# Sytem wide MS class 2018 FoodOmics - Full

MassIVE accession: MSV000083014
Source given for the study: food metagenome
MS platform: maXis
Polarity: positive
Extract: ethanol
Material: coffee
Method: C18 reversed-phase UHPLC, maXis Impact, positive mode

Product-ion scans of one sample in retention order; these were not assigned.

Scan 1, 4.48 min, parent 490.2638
147.043 | 7; 307.173 | 12; 329.176 | 9; 406.242 | 5; 490.263 | 100

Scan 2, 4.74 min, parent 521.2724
521.273 | 100

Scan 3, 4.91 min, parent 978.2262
357.205 | 55; 358.213 | 16; 375.210 | 5; 623.272 | 6; 644.011 | 100; 645.017 | 16

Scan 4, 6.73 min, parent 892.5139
745.447 | 7; 746.472 | 4; 892.517 | 100

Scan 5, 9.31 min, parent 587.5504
145.101 | 9; 265.156 | 11; 293.153 | 15; 311.156 | 9; 368.951 | 5; 585.409 | 6; 587.548 | 100

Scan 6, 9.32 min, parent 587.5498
145.102 | 5; 161.060 | 6; 265.122 | 6; 265.153 | 9; 283.167 | 5; 293.153 | 18; 311.168 | 7; 587.552 | 100

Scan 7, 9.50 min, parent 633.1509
633.150 | 100

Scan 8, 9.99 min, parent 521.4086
184.888 | 13; 521.408 | 100

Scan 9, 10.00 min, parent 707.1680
707.168 | 100

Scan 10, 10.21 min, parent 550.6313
282.283 | 5; 550.629 | 100

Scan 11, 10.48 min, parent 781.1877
184.071 | 6; 781.187 | 100

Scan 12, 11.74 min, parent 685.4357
685.436 | 100

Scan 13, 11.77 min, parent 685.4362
685.436 | 100

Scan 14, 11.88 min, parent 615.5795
368.950 | 3; 615.579 | 100

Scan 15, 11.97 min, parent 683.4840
90.975 | 4; 317.880 | 6; 325.206 | 5; 368.956 | 8; 615.494 | 100; 616.501 | 42; 616.586 | 6; 617.510 | 6; 618.502 | 5

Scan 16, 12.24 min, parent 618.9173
237.981 | 15; 317.874 | 21; 331.955 | 12; 368.948 | 13; 393.971 | 21; 413.975 | 19; 415.968 | 12; 455.994 | 17; 475.994 | 29; 477.995 | 21; 540.004 | 74; 558.012 | 34; 615.580 | 100; 616.584 | 74

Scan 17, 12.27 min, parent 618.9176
331.948 | 17; 393.972 | 26; 475.993 | 27; 477.990 | 34; 540.008 | 74; 558.011 | 33; 615.580 | 100; 616.582 | 95

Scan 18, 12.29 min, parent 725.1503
195.973 | 5; 685.439 | 12; 686.439 | 8; 709.476 | 9; 709.814 | 12; 710.150 | 8; 725.145 | 100

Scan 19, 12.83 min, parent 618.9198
289.934 | 13; 331.957 | 16; 393.969 | 25; 455.988 | 13; 475.997 | 27; 477.988 | 26; 540.008 | 100; 541.006 | 13; 558.011 | 14; 615.583 | 45; 616.587 | 36

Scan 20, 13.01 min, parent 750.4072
317.879 | 5; 368.953 | 5; 709.384 | 100; 710.387 | 44; 711.380 | 50; 712.383 | 15; 713.384 | 5

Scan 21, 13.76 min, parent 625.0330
393.970 | 3; 475.994 | 3; 477.989 | 4; 540.005 | 11; 558.016 | 4; 622.029 | 100; 623.032 | 17

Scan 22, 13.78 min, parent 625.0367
393.971 | 2; 455.988 | 2; 475.993 | 3; 477.989 | 4; 540.006 | 12; 558.016 | 4; 622.029 | 100; 623.031 | 17
